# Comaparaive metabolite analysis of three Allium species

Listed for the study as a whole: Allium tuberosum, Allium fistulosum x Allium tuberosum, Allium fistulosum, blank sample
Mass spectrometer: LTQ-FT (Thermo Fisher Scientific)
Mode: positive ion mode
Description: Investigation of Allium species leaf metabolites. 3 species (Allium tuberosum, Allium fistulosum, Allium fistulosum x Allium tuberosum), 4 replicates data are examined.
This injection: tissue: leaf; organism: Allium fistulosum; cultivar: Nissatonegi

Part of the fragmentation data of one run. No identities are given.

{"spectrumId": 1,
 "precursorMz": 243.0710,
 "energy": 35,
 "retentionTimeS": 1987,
 "peakList": [[170.053, 12], [197.140, 8], [199.032, 12], [201.788, 100], [202.916, 9], [212.052, 9], [214.942, 8], [220.147, 12], [221.004, 9], [225.155, 71], [227.136, 9], [229.181, 15], [234.909, 66], [236.858, 10]]}

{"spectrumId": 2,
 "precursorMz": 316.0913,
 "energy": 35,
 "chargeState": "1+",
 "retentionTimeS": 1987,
 "peakList": [[95.098, 2], [132.097, 8], [133.048, 6], [236.199, 19], [237.150, 5], [261.257, 12], [262.328, 27], [274.935, 5], [279.195, 100], [280.267, 24], [297.250, 68], [298.327, 12]]}

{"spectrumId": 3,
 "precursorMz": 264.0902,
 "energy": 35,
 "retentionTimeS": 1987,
 "peakList": [[218.117, 5], [222.889, 4], [236.121, 2], [246.212, 7], [249.014, 100]]}

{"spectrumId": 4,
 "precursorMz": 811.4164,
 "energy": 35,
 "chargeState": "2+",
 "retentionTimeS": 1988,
 "peakList": [[666.012, 20], [680.079, 83], [681.032, 17], [722.684, 21], [736.372, 100], [737.125, 100], [788.066, 30], [793.116, 12], [801.658, 10], [1065.436, 13], [1164.540, 32], [1165.511, 14], [1221.510, 10], [1222.561, 9]]}

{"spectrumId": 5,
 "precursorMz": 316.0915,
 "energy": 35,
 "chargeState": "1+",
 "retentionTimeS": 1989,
 "peakList": [[132.085, 7], [133.091, 3], [224.253, 3], [236.245, 12], [238.232, 6], [250.144, 8], [251.244, 2], [261.315, 19], [262.330, 14], [275.054, 8], [279.212, 100], [280.224, 24], [297.242, 52], [298.331, 23]]}

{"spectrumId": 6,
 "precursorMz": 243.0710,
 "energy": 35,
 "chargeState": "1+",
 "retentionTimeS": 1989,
 "peakList": [[123.976, 8], [129.135, 16], [147.057, 15], [159.054, 22], [201.179, 19], [202.092, 100], [203.098, 19], [211.094, 10], [213.226, 8], [219.957, 9], [225.253, 82], [226.791, 15], [231.101, 10], [234.236, 22]]}

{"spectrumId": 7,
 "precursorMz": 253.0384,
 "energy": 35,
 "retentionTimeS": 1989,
 "peakList": [[135.008, 11], [151.153, 31], [179.130, 11], [207.107, 34], [208.867, 13], [211.145, 26], [212.025, 52], [217.186, 33], [225.040, 40], [235.098, 100], [235.879, 11], [237.078, 28], [243.807, 56], [245.263, 26]]}

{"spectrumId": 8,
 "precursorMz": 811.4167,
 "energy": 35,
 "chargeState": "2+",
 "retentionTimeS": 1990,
 "peakList": [[666.102, 11], [680.061, 45], [681.070, 10], [722.664, 12], [736.583, 100], [737.511, 21], [788.156, 18], [793.566, 9], [801.713, 6], [994.445, 5], [1065.482, 9], [1164.519, 18], [1165.546, 10], [1221.546, 7]]}

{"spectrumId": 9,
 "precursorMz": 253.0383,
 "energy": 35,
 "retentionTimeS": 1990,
 "peakList": [[135.173, 16], [151.103, 18], [175.151, 12], [197.187, 32], [207.219, 26], [209.106, 23], [212.056, 53], [217.260, 25], [225.079, 29], [235.150, 100], [237.004, 19], [238.227, 17], [241.266, 15], [244.027, 21]]}

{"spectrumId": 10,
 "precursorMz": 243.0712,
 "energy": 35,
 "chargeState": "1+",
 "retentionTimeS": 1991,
 "peakList": [[76.918, 7], [165.123, 9], [183.180, 9], [185.081, 9], [198.951, 20], [201.976, 97], [203.060, 8], [206.237, 6], [207.232, 14], [215.003, 12], [219.789, 13], [221.083, 10], [225.250, 84], [235.188, 100]]}

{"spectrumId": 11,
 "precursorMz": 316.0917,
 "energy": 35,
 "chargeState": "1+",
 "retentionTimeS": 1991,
 "peakList": [[116.086, 5], [212.245, 13], [238.266, 5], [242.232, 11], [250.260, 31], [261.232, 3], [262.284, 21], [275.079, 2], [298.326, 100]]}

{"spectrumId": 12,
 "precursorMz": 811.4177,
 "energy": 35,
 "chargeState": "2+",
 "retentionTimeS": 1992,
 "peakList": [[666.073, 17], [680.095, 75], [681.069, 17], [722.436, 10], [723.058, 12], [736.298, 77], [737.019, 100], [737.953, 9], [788.206, 23], [801.730, 10], [1065.465, 13], [1164.671, 26], [1165.610, 12], [1221.527, 10]]}

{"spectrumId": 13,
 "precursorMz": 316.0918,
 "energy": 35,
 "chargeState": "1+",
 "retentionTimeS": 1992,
 "peakList": [[116.117, 3], [238.282, 5], [250.240, 30], [262.261, 19], [280.316, 48], [297.369, 6], [298.303, 100]]}

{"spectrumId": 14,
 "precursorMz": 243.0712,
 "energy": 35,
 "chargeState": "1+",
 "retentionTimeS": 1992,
 "peakList": [[155.110, 6], [183.150, 11], [197.139, 11], [201.199, 15], [201.968, 100], [203.033, 12], [219.806, 7], [222.016, 23], [223.822, 7], [225.059, 85], [226.177, 13], [227.198, 13], [234.906, 54], [235.750, 37]]}

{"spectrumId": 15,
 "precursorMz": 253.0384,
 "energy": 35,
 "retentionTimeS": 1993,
 "peakList": [[151.164, 40], [197.209, 20], [207.150, 46], [209.188, 30], [211.043, 21], [212.044, 59], [217.245, 48], [225.170, 24], [235.141, 100], [236.214, 19], [237.076, 29], [238.077, 19], [244.054, 24], [244.973, 31]]}

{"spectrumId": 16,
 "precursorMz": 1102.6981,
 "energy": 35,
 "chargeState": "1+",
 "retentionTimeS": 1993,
 "peakList": [[485.192, 15], [486.201, 19], [607.376, 10], [647.252, 24], [648.386, 25], [665.266, 95], [666.330, 100], [892.304, 11], [893.355, 8], [989.586, 8], [1044.003, 11], [1044.605, 17], [1083.892, 8], [1084.619, 34]]}

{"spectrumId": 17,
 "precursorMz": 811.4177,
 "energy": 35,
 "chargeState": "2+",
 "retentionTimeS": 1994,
 "peakList": [[666.138, 11], [679.902, 29], [680.574, 26], [722.413, 7], [723.231, 10], [736.594, 100], [737.561, 14], [788.104, 17], [793.622, 8], [1065.496, 8], [1164.523, 16], [1165.543, 9], [1221.543, 6], [1222.560, 5]]}

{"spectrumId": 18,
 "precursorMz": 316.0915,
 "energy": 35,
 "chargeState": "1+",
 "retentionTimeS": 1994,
 "peakList": [[116.095, 4], [238.296, 3], [242.260, 10], [250.271, 29], [280.276, 52], [298.278, 100]]}

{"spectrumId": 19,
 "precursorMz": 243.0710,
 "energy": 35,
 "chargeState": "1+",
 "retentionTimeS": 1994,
 "peakList": [[143.162, 9], [145.100, 10], [147.104, 9], [171.856, 11], [197.037, 12], [199.177, 11], [200.140, 10], [201.952, 100], [202.867, 8], [215.232, 13], [225.156, 92], [228.271, 11], [235.273, 83], [236.134, 8]]}

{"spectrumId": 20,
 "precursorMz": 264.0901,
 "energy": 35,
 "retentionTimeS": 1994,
 "peakList": [[218.048, 3], [235.823, 3], [246.112, 5], [249.015, 100]]}

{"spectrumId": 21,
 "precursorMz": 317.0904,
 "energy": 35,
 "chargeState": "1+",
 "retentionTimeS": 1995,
 "peakList": [[212.241, 14], [213.258, 2], [238.211, 5], [242.297, 14], [250.308, 32], [251.317, 8], [262.292, 19], [280.256, 51], [298.305, 100]]}

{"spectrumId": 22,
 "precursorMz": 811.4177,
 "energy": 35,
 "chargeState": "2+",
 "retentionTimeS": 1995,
 "peakList": [[666.014, 20], [680.118, 87], [680.994, 16], [722.670, 22], [728.153, 10], [736.355, 100], [737.017, 81], [787.883, 21], [788.653, 10], [793.251, 12], [1065.392, 12], [1164.577, 28], [1165.589, 15], [1221.580, 12]]}

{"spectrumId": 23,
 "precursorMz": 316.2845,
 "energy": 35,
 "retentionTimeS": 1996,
 "peakList": [[116.101, 4], [212.251, 13], [250.270, 29], [252.276, 3], [262.283, 16], [280.289, 52], [298.282, 100]]}

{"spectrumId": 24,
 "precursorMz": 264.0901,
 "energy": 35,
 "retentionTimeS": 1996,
 "peakList": [[180.027, 2], [218.131, 4], [223.063, 2], [235.909, 2], [246.009, 4], [247.136, 2], [248.989, 100]]}

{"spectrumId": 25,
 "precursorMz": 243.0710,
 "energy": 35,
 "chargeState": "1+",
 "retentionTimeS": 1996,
 "peakList": [[77.035, 16], [137.167, 12], [145.126, 12], [155.052, 9], [187.187, 17], [197.243, 12], [200.810, 11], [201.974, 100], [220.140, 12], [222.271, 29], [225.109, 95], [234.049, 17], [235.012, 89], [235.738, 62]]}

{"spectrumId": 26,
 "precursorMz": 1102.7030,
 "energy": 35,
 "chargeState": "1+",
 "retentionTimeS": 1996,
 "peakList": [[339.275, 8], [485.260, 16], [486.256, 21], [607.323, 11], [608.069, 7], [647.312, 22], [648.358, 25], [665.261, 81], [666.347, 100], [892.438, 10], [971.092, 6], [1044.433, 31], [1083.965, 8], [1084.699, 29]]}

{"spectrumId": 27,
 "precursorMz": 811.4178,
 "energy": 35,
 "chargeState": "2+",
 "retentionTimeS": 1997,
 "peakList": [[665.775, 7], [666.414, 5], [680.078, 52], [681.084, 7], [722.645, 12], [736.534, 100], [737.472, 17], [788.148, 19], [793.160, 7], [801.725, 7], [1065.462, 7], [1164.567, 16], [1165.557, 9], [1221.598, 7]]}

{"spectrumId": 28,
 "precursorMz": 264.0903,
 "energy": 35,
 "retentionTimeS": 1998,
 "peakList": [[218.109, 3], [236.061, 2], [246.199, 6], [248.979, 100]]}

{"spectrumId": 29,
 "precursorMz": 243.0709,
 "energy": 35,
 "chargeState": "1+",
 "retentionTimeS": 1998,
 "peakList": [[137.020, 7], [160.974, 10], [173.076, 14], [177.875, 12], [185.121, 9], [187.111, 8], [197.228, 6], [202.059, 100], [207.040, 7], [212.135, 22], [217.266, 7], [225.231, 54], [234.025, 9], [235.030, 82]]}

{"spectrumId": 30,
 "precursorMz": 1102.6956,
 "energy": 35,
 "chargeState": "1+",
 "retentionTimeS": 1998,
 "peakList": [[485.270, 23], [486.377, 17], [607.320, 10], [608.381, 9], [647.324, 22], [648.363, 17], [665.261, 100], [666.397, 83], [892.488, 9], [971.487, 6], [1043.582, 12], [1044.429, 22], [1083.557, 13], [1084.671, 34]]}

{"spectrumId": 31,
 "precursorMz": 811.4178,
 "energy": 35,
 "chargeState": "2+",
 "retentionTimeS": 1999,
 "peakList": [[665.883, 6], [679.822, 25], [680.489, 29], [722.668, 13], [736.613, 100], [737.490, 19], [788.164, 20], [793.638, 9], [801.753, 6], [1065.500, 6], [1164.568, 14], [1165.530, 11], [1221.577, 7], [1222.610, 5]]}

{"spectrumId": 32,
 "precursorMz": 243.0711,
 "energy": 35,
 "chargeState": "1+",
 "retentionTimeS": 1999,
 "peakList": [[123.047, 5], [159.050, 8], [197.011, 6], [201.128, 15], [201.992, 100], [203.067, 5], [207.139, 10], [208.996, 5], [213.126, 6], [215.170, 6], [225.074, 73], [226.079, 5], [231.209, 6], [234.209, 25]]}

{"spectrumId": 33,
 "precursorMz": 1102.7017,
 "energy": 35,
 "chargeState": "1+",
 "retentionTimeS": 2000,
 "peakList": [[485.325, 26], [486.258, 20], [607.365, 12], [647.242, 25], [648.281, 26], [665.284, 94], [666.296, 100], [892.148, 16], [893.258, 10], [971.542, 11], [1043.918, 14], [1044.590, 23], [1084.072, 14], [1084.756, 39]]}

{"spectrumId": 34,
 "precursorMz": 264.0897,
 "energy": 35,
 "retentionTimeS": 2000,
 "peakList": [[218.065, 3], [236.012, 4], [246.193, 5], [248.980, 100]]}

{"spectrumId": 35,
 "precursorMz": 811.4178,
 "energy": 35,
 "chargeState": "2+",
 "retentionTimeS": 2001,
 "peakList": [[666.589, 11], [680.069, 43], [680.993, 10], [722.580, 14], [727.746, 7], [736.619, 100], [737.537, 13], [788.139, 16], [793.488, 9], [801.708, 6], [1065.463, 9], [1164.505, 15], [1165.524, 8], [1221.587, 6]]}

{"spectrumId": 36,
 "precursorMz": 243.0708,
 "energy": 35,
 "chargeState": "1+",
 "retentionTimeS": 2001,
 "peakList": [[88.067, 8], [102.023, 12], [154.960, 9], [183.216, 7], [193.155, 8], [199.162, 9], [202.062, 78], [203.045, 13], [219.791, 24], [225.278, 100], [228.053, 6], [234.082, 42], [236.199, 21], [241.110, 14]]}

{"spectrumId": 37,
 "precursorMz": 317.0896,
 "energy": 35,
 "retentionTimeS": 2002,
 "peakList": [[116.114, 4], [242.283, 10], [250.299, 31], [262.253, 16], [280.294, 57], [298.276, 100]]}

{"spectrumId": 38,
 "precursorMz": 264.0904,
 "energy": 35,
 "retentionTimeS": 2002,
 "peakList": [[218.004, 3], [236.084, 3], [245.974, 4], [247.872, 2], [249.004, 100], [251.076, 2], [255.316, 3]]}

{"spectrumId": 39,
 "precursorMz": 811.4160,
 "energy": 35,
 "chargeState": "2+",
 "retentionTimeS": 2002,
 "peakList": [[665.991, 15], [680.122, 91], [681.081, 13], [722.733, 21], [736.299, 77], [737.006, 100], [738.005, 9], [787.817, 18], [788.564, 15], [793.261, 11], [801.677, 9], [1065.437, 11], [1164.557, 25], [1165.592, 16]]}

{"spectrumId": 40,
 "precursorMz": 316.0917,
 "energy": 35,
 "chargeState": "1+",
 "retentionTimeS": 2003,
 "peakList": [[116.151, 3], [212.254, 13], [238.258, 3], [250.261, 29], [261.745, 2], [280.251, 54], [298.310, 100]]}

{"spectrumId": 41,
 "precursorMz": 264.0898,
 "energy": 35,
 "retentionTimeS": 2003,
 "peakList": [[218.069, 3], [246.242, 3], [249.026, 100], [251.106, 2]]}

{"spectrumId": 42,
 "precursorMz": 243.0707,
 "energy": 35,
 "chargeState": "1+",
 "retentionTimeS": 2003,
 "peakList": [[127.025, 14], [165.193, 10], [187.220, 14], [196.841, 20], [202.124, 100], [206.156, 21], [215.204, 15], [219.126, 11], [224.192, 11], [225.152, 80], [226.227, 12], [227.224, 18], [234.059, 55], [235.065, 83]]}

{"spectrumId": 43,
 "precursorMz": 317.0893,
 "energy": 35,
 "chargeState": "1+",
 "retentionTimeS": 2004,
 "peakList": [[238.278, 4], [242.267, 17], [250.265, 25], [262.251, 15], [280.321, 50], [281.304, 10], [298.288, 100], [299.301, 20]]}

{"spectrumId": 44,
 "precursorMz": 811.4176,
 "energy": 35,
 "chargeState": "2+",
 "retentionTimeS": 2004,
 "peakList": [[665.799, 7], [666.575, 8], [680.114, 46], [681.076, 7], [722.695, 15], [736.558, 100], [737.524, 18], [787.782, 10], [788.655, 12], [793.259, 7], [801.722, 6], [1065.495, 8], [1164.542, 15], [1165.575, 11]]}

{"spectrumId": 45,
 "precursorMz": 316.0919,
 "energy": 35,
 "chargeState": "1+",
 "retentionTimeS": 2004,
 "peakList": [[116.141, 2], [238.152, 2], [242.269, 22], [250.267, 21], [298.272, 100]]}

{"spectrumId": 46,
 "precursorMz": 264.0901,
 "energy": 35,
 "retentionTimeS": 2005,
 "peakList": [[218.083, 3], [246.221, 3], [248.936, 100]]}

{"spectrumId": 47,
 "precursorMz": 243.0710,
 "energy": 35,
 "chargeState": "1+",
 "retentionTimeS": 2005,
 "peakList": [[76.912, 8], [146.913, 5], [169.189, 9], [185.039, 10], [201.227, 5], [201.918, 100], [205.101, 5], [206.925, 7], [213.134, 6], [221.065, 8], [225.160, 67], [227.246, 17], [233.815, 16], [235.263, 62]]}

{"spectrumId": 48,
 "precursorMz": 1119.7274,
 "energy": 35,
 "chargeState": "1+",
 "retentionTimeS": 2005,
 "peakList": [[349.404, 18], [498.774, 18], [507.024, 16], [520.666, 15], [577.858, 20], [796.543, 16], [798.174, 28], [870.294, 16], [945.972, 52], [955.839, 22], [993.689, 40], [1000.214, 100], [1031.824, 50], [1101.199, 40]]}

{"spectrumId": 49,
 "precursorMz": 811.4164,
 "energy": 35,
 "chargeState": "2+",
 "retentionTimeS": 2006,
 "peakList": [[665.795, 6], [666.525, 8], [680.101, 53], [681.105, 10], [722.590, 13], [736.575, 100], [737.500, 20], [787.840, 12], [788.575, 13], [801.773, 7], [1065.447, 8], [1164.550, 19], [1165.533, 10], [1221.552, 8]]}

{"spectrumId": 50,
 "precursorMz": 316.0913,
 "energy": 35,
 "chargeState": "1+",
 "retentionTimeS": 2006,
 "peakList": [[242.248, 18], [262.312, 5], [280.346, 31], [298.318, 100]]}

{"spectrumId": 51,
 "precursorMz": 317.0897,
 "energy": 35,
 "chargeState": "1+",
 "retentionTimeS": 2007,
 "peakList": [[242.282, 20], [250.310, 9], [251.298, 2], [262.289, 5], [280.321, 31], [281.314, 5], [298.297, 100], [299.286, 22]]}

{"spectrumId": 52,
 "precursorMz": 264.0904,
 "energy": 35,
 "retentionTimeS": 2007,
 "peakList": [[179.857, 3], [218.105, 4], [235.979, 3], [245.179, 2], [246.261, 8], [248.994, 100]]}

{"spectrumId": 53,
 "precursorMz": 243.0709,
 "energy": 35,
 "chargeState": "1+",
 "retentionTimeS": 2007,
 "peakList": [[119.109, 6], [172.968, 12], [177.155, 10], [197.242, 18], [202.012, 57], [207.231, 6], [211.066, 9], [215.175, 14], [221.066, 10], [225.050, 100], [230.825, 6], [233.784, 17], [235.104, 75], [235.733, 38]]}

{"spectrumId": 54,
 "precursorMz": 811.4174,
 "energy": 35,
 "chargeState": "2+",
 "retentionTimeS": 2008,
 "peakList": [[665.952, 11], [680.074, 45], [681.012, 10], [722.623, 12], [736.590, 100], [737.536, 11], [788.111, 19], [793.677, 8], [801.760, 7], [1065.443, 6], [1066.475, 4], [1164.555, 16], [1165.538, 9], [1221.533, 7]]}

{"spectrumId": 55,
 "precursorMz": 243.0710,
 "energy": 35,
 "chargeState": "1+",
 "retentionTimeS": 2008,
 "peakList": [[160.803, 8], [174.987, 7], [180.831, 10], [185.191, 9], [187.183, 9], [197.151, 9], [201.953, 100], [210.985, 9], [213.117, 7], [214.940, 9], [225.187, 92], [226.095, 7], [227.000, 10], [235.257, 83]]}

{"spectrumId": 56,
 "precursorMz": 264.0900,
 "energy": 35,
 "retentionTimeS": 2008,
 "peakList": [[218.106, 3], [235.966, 2], [246.283, 2], [249.013, 100]]}

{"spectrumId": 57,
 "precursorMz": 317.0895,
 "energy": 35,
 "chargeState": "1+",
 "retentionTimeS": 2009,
 "peakList": [[212.262, 17], [242.300, 11], [250.242, 6], [262.252, 3], [280.294, 23], [281.266, 4], [298.281, 100], [299.293, 20]]}

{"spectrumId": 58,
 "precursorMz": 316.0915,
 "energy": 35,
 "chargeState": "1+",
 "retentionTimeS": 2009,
 "peakList": [[238.273, 2], [250.242, 6], [262.291, 4], [298.288, 100]]}

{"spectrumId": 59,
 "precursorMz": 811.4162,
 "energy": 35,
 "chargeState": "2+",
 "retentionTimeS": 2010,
 "peakList": [[666.023, 12], [680.048, 54], [680.922, 12], [722.627, 14], [736.597, 100], [737.433, 20], [788.091, 18], [789.077, 5], [793.613, 8], [1065.489, 8], [1164.524, 17], [1165.566, 11], [1221.603, 5], [1222.524, 4]]}

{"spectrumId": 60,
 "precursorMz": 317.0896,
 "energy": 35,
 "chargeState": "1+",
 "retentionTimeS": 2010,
 "peakList": [[212.237, 16], [238.282, 2], [242.270, 7], [250.283, 5], [262.231, 3], [280.276, 23], [281.286, 5], [298.317, 100], [299.319, 19]]}

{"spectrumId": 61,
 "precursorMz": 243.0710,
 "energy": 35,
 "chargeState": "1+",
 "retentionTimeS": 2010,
 "peakList": [[145.147, 13], [169.194, 15], [187.236, 13], [199.871, 9], [201.907, 100], [207.163, 22], [212.231, 20], [213.097, 23], [215.049, 10], [221.072, 15], [225.206, 90], [233.263, 11], [234.791, 74], [235.796, 64]]}

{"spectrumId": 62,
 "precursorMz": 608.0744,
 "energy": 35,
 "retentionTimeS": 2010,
 "peakList": [[349.974, 5], [363.230, 11], [367.727, 6], [395.280, 100], [396.374, 22], [426.997, 7], [441.938, 32], [560.983, 7], [575.293, 4], [576.084, 5], [577.254, 3], [589.419, 6], [590.063, 38], [592.078, 11]]}

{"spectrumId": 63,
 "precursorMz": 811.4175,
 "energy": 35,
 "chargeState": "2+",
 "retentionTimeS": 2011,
 "peakList": [[666.082, 19], [680.103, 71], [681.041, 17], [722.383, 13], [723.138, 10], [736.315, 82], [737.003, 100], [787.860, 17], [788.608, 19], [801.722, 14], [1065.477, 10], [1164.557, 18], [1165.565, 19], [1221.582, 10]]}

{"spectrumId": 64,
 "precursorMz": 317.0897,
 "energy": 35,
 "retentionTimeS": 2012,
 "peakList": [[212.268, 17], [238.302, 2], [242.229, 5], [262.284, 3], [280.278, 21], [281.296, 5], [298.302, 100], [299.314, 20]]}

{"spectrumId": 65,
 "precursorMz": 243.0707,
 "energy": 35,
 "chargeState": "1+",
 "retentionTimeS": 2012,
 "peakList": [[76.944, 17], [169.167, 9], [197.236, 24], [202.075, 77], [207.041, 11], [208.178, 12], [215.012, 11], [219.905, 18], [220.992, 21], [222.174, 44], [223.984, 8], [225.044, 84], [227.139, 14], [235.268, 100]]}

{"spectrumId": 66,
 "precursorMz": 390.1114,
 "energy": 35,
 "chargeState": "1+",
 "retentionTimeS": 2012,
 "peakList": [[276.262, 10], [293.186, 12], [307.910, 100], [320.782, 10], [322.031, 30], [334.008, 11], [342.154, 13], [346.333, 9], [347.174, 10], [354.059, 17], [361.935, 11], [366.255, 11], [371.323, 31], [372.127, 29]]}

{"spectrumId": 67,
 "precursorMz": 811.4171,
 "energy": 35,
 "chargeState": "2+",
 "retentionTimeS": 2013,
 "peakList": [[666.069, 15], [680.091, 52], [681.076, 8], [722.621, 14], [736.543, 100], [737.538, 18], [788.162, 16], [793.164, 7], [794.094, 6], [801.688, 5], [1065.458, 7], [1164.516, 19], [1165.542, 12], [1221.609, 6]]}

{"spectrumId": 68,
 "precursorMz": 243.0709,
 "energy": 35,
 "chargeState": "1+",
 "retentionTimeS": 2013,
 "peakList": [[137.182, 4], [178.868, 6], [184.225, 7], [197.227, 10], [199.099, 9], [202.027, 83], [205.101, 15], [214.920, 14], [222.069, 34], [224.038, 6], [225.184, 100], [227.852, 19], [235.097, 48], [238.966, 9]]}

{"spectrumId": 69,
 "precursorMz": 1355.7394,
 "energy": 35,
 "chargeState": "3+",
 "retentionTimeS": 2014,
 "peakList": [[668.004, 9], [781.118, 7], [1093.798, 5], [1133.039, 4], [1198.624, 4], [1294.850, 4], [1296.046, 6], [1476.187, 5], [1476.947, 21], [1633.456, 4], [1641.842, 47], [1642.593, 100], [1698.838, 13], [1981.564, 5]]}

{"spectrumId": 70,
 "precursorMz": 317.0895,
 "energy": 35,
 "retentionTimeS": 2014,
 "peakList": [[212.259, 12], [250.284, 6], [280.312, 35], [298.279, 100]]}

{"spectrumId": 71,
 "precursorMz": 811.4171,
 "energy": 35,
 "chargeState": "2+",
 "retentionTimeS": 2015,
 "peakList": [[666.133, 11], [680.077, 40], [680.989, 8], [722.761, 10], [727.670, 5], [736.605, 100], [737.521, 19], [788.107, 17], [793.199, 5], [1065.473, 7], [1164.495, 14], [1165.531, 8], [1221.525, 6], [1222.576, 5]]}

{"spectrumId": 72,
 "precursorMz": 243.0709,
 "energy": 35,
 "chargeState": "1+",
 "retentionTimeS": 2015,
 "peakList": [[77.004, 8], [149.020, 5], [169.070, 9], [187.192, 4], [197.109, 8], [201.962, 55], [211.064, 8], [219.798, 5], [221.026, 6], [225.150, 74], [226.274, 8], [227.828, 5], [234.177, 18], [235.259, 100]]}

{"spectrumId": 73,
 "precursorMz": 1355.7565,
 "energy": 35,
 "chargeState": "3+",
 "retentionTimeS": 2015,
 "peakList": [[505.039, 3], [668.166, 8], [781.110, 9], [1133.185, 3], [1199.030, 3], [1296.101, 2], [1402.897, 5], [1476.505, 10], [1477.121, 7], [1593.803, 2], [1641.516, 4], [1642.288, 100], [1698.788, 10], [1980.175, 2]]}

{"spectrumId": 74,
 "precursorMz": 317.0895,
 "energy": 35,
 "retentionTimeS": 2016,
 "peakList": [[212.238, 8], [242.237, 23], [243.304, 4], [250.273, 6], [251.227, 3], [262.253, 4], [280.269, 38], [298.262, 100], [299.286, 20]]}

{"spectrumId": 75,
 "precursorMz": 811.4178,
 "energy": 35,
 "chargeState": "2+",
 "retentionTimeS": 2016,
 "peakList": [[666.015, 10], [680.085, 43], [680.989, 10], [722.415, 7], [723.118, 8], [736.595, 100], [737.477, 18], [787.799, 9], [788.587, 14], [801.756, 5], [1065.491, 5], [1164.496, 14], [1165.541, 11], [1221.551, 5]]}

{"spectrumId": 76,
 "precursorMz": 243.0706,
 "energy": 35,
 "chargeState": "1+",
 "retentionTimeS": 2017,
 "peakList": [[76.984, 16], [169.047, 10], [187.163, 11], [198.990, 8], [202.065, 81], [207.198, 11], [214.891, 14], [222.270, 11], [225.094, 92], [226.090, 17], [227.190, 25], [234.126, 40], [235.096, 100], [235.731, 46]]}

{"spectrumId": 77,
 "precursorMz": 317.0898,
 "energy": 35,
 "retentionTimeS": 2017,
 "peakList": [[242.240, 17], [243.244, 3], [250.216, 8], [254.208, 2], [262.228, 3], [280.305, 34], [298.270, 100], [299.305, 18]]}

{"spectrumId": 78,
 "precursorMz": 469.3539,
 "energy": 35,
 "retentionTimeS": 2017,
 "peakList": [[241.131, 8], [291.057, 10], [338.912, 47], [352.830, 11], [355.108, 11], [371.091, 13], [378.967, 52], [424.965, 87], [425.937, 58], [451.124, 47], [452.355, 14], [453.053, 100], [454.053, 90], [455.070, 11]]}

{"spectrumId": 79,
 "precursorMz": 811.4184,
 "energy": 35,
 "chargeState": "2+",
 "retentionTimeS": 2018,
 "peakList": [[666.094, 18], [679.912, 48], [680.532, 45], [722.350, 10], [723.135, 12], [736.350, 100], [737.072, 87], [787.805, 20], [788.555, 21], [793.148, 13], [1065.456, 11], [1164.532, 20], [1165.539, 17], [1221.558, 11]]}

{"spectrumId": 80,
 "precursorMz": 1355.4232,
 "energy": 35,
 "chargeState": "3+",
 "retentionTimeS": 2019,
 "peakList": [[997.632, 37], [1079.521, 27], [1175.514, 55], [1200.295, 45], [1230.771, 31], [1286.461, 83], [1287.358, 37], [1295.974, 100], [1324.586, 26], [1699.892, 48], [1700.969, 73], [1977.757, 38], [1982.194, 85], [1983.167, 52]]}

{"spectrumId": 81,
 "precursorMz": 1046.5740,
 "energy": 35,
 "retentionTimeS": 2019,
 "peakList": [[356.919, 8], [615.280, 9], [802.339, 7], [822.105, 12], [830.642, 26], [856.686, 16], [898.890, 20], [934.321, 11], [987.711, 21], [996.518, 100], [1001.639, 12], [1017.405, 24], [1029.056, 20], [1033.615, 15]]}

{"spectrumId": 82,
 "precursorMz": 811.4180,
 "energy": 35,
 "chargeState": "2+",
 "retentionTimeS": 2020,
 "peakList": [[665.788, 8], [666.483, 6], [680.064, 52], [681.011, 8], [722.636, 12], [736.606, 100], [737.566, 15], [787.861, 9], [788.586, 12], [793.099, 6], [1065.444, 7], [1164.539, 18], [1165.540, 10], [1221.572, 8]]}

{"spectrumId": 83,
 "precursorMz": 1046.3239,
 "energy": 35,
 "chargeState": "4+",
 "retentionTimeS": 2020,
 "peakList": [[428.626, 33], [554.669, 39], [557.997, 30], [567.398, 89], [673.016, 44], [795.820, 66], [821.282, 26], [875.974, 38], [968.703, 49], [982.487, 35], [1023.286, 27], [1247.819, 57], [1280.416, 100], [1700.244, 53]]}

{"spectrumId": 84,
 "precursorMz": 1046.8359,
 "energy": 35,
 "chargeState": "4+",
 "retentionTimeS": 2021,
 "peakList": [[663.072, 18], [730.127, 19], [957.669, 29], [996.448, 100], [1006.177, 18], [1014.209, 48], [1134.810, 26], [1135.569, 33], [1178.320, 25], [1204.793, 31], [1227.693, 16], [1257.044, 22], [1323.054, 20], [1328.565, 37]]}

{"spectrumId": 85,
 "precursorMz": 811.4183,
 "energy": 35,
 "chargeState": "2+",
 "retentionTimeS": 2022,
 "peakList": [[666.454, 8], [679.836, 30], [680.438, 21], [681.070, 9], [722.572, 12], [736.608, 100], [737.570, 19], [788.088, 18], [793.260, 7], [801.689, 6], [1065.550, 8], [1164.566, 17], [1165.664, 10], [1221.598, 7]]}

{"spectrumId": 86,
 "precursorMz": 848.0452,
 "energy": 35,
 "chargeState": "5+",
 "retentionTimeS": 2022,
 "peakList": [[758.669, 9], [803.527, 3], [804.582, 5], [808.268, 66], [871.682, 4], [906.996, 5], [907.785, 7], [917.076, 3], [950.089, 3], [957.686, 4], [1005.543, 12], [1010.027, 100], [1014.383, 4], [1105.098, 3]]}

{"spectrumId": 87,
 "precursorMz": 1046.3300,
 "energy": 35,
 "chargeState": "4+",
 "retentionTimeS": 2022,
 "peakList": [[464.308, 23], [919.494, 84], [992.528, 32], [996.310, 55], [997.021, 100], [998.917, 42], [1000.697, 28], [1021.087, 45], [1247.935, 28], [1256.553, 22], [1257.361, 61], [1328.892, 30], [1348.597, 39], [1357.595, 45]]}

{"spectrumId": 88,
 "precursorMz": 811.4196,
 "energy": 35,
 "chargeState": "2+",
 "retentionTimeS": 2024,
 "peakList": [[666.193, 17], [680.088, 49], [681.017, 10], [722.648, 11], [736.586, 100], [737.586, 15], [787.872, 9], [788.602, 13], [793.083, 7], [801.732, 7], [1065.514, 9], [1164.554, 19], [1165.604, 12], [1221.520, 7]]}

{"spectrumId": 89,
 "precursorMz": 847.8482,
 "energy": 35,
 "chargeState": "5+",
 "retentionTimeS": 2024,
 "peakList": [[729.907, 3], [758.359, 7], [758.982, 5], [804.215, 3], [808.224, 71], [815.089, 6], [832.290, 3], [871.305, 3], [907.204, 8], [957.714, 4], [1005.680, 10], [1010.012, 100], [1014.476, 4], [1247.839, 3]]}

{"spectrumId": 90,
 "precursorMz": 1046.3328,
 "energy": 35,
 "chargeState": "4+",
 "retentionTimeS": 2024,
 "peakList": [[687.509, 15], [700.577, 26], [761.215, 17], [798.495, 100], [834.049, 22], [838.002, 19], [887.794, 73], [947.387, 28], [984.977, 38], [996.458, 38], [1019.428, 49], [1028.824, 13], [1247.161, 69], [1356.421, 24]]}

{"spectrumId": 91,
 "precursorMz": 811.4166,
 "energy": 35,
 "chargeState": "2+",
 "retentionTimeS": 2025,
 "peakList": [[665.827, 7], [666.483, 7], [680.125, 46], [681.032, 7], [722.397, 6], [723.106, 8], [736.611, 100], [737.564, 15], [788.090, 16], [801.693, 5], [1065.517, 7], [1164.523, 16], [1165.587, 9], [1221.600, 7]]}
